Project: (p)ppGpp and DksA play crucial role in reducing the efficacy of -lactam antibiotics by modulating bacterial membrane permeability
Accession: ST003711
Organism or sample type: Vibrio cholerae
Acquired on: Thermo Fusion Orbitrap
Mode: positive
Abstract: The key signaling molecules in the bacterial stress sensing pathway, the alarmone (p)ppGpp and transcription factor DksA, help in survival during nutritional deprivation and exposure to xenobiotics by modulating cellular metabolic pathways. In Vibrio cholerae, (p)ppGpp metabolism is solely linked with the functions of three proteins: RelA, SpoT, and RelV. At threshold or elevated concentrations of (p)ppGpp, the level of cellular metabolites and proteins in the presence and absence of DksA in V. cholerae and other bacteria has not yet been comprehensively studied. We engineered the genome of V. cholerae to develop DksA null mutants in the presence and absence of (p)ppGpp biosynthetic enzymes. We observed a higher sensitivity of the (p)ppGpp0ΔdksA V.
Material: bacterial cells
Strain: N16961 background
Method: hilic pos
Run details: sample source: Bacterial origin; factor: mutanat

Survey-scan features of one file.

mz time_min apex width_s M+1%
432.2382 2.41 5.7e4 7 27
415.2118 2.41 3.7e4 7 28
274.2741 2.41 2.0e4 12 -
303.9793 2.41 1.4e4 41 -
738.4483 2.41 9.7e3 23 -
411.9830 2.41 9.5e3 41 -
990.5447 2.41 8.2e3 18 -
750.9318 2.44 4.6e4 11 -
360.2018 2.44 3.7e4 9 -
736.9547 2.44 1.5e4 11 -
672.4090 2.44 1.3e4 9 -
173.0921 2.44 1.1e4 16 -
258.1085 2.44 1.1e4 19 -
193.1084 2.44 1.0e4 23 -
473.2647 2.44 8.6e3 7 -
246.2429 2.44 8.1e3 12 -
762.9147 2.44 7.9e3 7 -
629.9874 2.44 7.1e3 7 -
289.2375 2.44 4.6e3 19 -
152.0567 2.47 5.7e4 25 -
758.9200 2.47 5.6e4 9 -
773.8582 2.47 5.4e4 11 -
779.8495 2.47 3.7e4 11 -
771.8609 2.47 2.8e4 9 -
290.2690 2.47 2.3e4 11 -
760.9172 2.47 2.3e4 11 -
252.1091 2.47 2.0e4 9 -
761.8783 2.47 1.9e4 9 -
778.8136 2.47 1.9e4 11 -
738.9515 2.47 1.6e4 11 -
757.8841 2.47 1.6e4 9 -
740.9491 2.47 1.6e4 7 -
327.1068 2.47 1.3e4 21 -
282.1197 2.47 8.7e3 12 -
748.9343 2.47 8.3e3 7 -
694.4222 2.47 7.8e3 51 -
716.9369 2.47 7.3e3 9 -
776.8164 2.47 6.9e3 9 -
769.8637 2.47 6.0e3 7 -
309.2467 2.47 5.9e3 16 -
